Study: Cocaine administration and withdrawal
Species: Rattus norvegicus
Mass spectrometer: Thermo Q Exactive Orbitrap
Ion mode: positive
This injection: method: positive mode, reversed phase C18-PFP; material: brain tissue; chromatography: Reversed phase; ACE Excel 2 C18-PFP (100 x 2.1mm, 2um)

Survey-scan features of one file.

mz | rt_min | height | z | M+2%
951.6 | 5.99 | 2.9e4 | - | -
998.0 | 5.99 | 2.9e4 | - | -
984.7 | 5.99 | 2.9e4 | - | -
459.2 | 5.99 | 2.7e4 | - | -
494.5 | 5.99 | 2.7e4 | - | -
977.9 | 5.99 | 2.7e4 | - | -
836.1 | 5.99 | 2.5e4 | - | -
741.1 | 5.99 | 2.5e4 | - | -
739.5 | 5.99 | 2.5e4 | - | -
742.3 | 5.99 | 9.0e4 | - | -
681.5 | 5.99 | 8.5e4 | - | -
871.6 | 5.99 | 7.4e4 | - | -
784.5 | 5.99 | 7.3e4 | 1 | -
696.0 | 5.99 | 7.3e4 | 1 | -
429.0 | 5.99 | 6.4e4 | - | -
751.5 | 5.99 | 4.6e4 | - | -
915.7 | 5.99 | 4.5e4 | - | -
957.4 | 5.99 | 4.5e4 | - | -
658.0 | 5.99 | 4.5e4 | - | -
872.3 | 5.99 | 4.2e4 | 1 | -
880.2 | 5.99 | 4.2e4 | - | -
942.4 | 5.99 | 3.6e4 | - | -
747.5 | 5.99 | 3.6e4 | - | -
967.5 | 5.99 | 3.5e4 | - | -
930.8 | 5.99 | 3.5e4 | - | -
699.9 | 5.99 | 3.3e4 | - | -
907.8 | 5.99 | 3.2e4 | - | -
649.3 | 5.99 | 3.1e4 | - | -
795.9 | 5.99 | 2.9e4 | - | -
763.6 | 5.99 | 2.8e4 | - | -
683.4 | 5.99 | 2.8e4 | - | -
969.5 | 5.99 | 2.6e4 | - | -
948.3 | 5.99 | 2.5e4 | - | -
495.3 | 6.00 | 1.1e5 | - | -
895.4 | 6.00 | 1.0e5 | - | -
533.2 | 6.00 | 8.5e4 | - | -
534.2 | 6.00 | 8.0e4 | 1 | -
786.7 | 6.00 | 7.8e4 | - | -
885.8 | 6.00 | 7.4e4 | - | -
422.2 | 6.00 | 7.4e4 | - | -
788.5 | 6.00 | 6.5e4 | 1 | -
661.2 | 6.00 | 6.4e4 | 1 | -
680.4 | 6.00 | 6.2e4 | - | -
430.2 | 6.00 | 5.9e4 | - | -
892.3 | 6.00 | 5.2e4 | 1 | -
645.2 | 6.00 | 4.9e4 | - | -
528.6 | 6.00 | 4.8e4 | - | -
96.2 | 6.00 | 4.5e4 | - | -
685.3 | 6.00 | 4.2e4 | - | -
699.0 | 6.00 | 4.2e4 | - | -
200.5 | 6.00 | 4.1e4 | - | -
497.5 | 6.00 | 3.7e4 | - | -
946.6 | 6.00 | 3.6e4 | - | -
674.1 | 6.00 | 3.5e4 | - | -
563.5 | 6.00 | 3.5e4 | - | -
523.4 | 6.00 | 3.4e4 | - | -
790.3 | 6.00 | 3.4e4 | - | -
438.5 | 6.00 | 3.4e4 | - | -
933.4 | 6.00 | 3.3e4 | - | -
457.1 | 6.00 | 3.3e4 | - | -
971.4 | 6.00 | 3.2e4 | - | -
852.5 | 6.00 | 3.0e4 | - | -
757.4 | 6.00 | 3.0e4 | - | -
746.3 | 6.00 | 2.9e4 | - | -
581.6 | 6.00 | 2.8e4 | - | -
529.9 | 6.00 | 2.8e4 | - | -
700.4 | 6.00 | 2.7e4 | - | -
767.1 | 6.00 | 2.6e4 | - | -
440.2 | 6.01 | 5.3e4 | - | -
315.7 | 6.01 | 4.3e4 | - | -
535.9 | 6.01 | 4.3e4 | - | -
325.0 | 6.01 | 4.0e4 | - | -
468.0 | 6.01 | 3.5e4 | - | -
416.3 | 6.01 | 3.1e4 | - | -
702.5 | 6.01 | 3.0e4 | - | -
510.3 | 6.01 | 2.9e4 | - | -
554.1 | 6.01 | 2.6e4 | - | -
288.2 | 6.02 | 9.5e4 | - | -
288.8 | 6.02 | 8.7e4 | - | -
334.8 | 6.02 | 6.3e4 | - | -
203.1 | 6.02 | 5.3e4 | - | -
314.6 | 6.02 | 5.1e4 | - | -
356.8 | 6.02 | 4.9e4 | - | -
256.2 | 6.02 | 4.3e4 | - | -
260.8 | 6.02 | 4.1e4 | - | -
391.1 | 6.02 | 3.9e4 | - | -
456.0 | 6.02 | 3.6e4 | - | -
302.6 | 6.02 | 3.5e4 | - | -
561.8 | 6.02 | 3.2e4 | - | -
467.1 | 6.02 | 3.0e4 | - | -
483.2 | 6.02 | 2.8e4 | - | -
580.3 | 6.02 | 2.6e4 | - | -
494.1 | 6.02 | 2.5e4 | - | -
262.8 | 6.02 | 5.0e4 | - | -
243.0 | 6.02 | 4.0e4 | - | -
271.0 | 6.02 | 3.9e4 | - | -
383.0 | 6.02 | 3.7e4 | - | -
387.0 | 6.02 | 3.7e4 | - | -
538.1 | 6.02 | 3.7e4 | - | -
274.9 | 6.02 | 3.6e4 | - | -
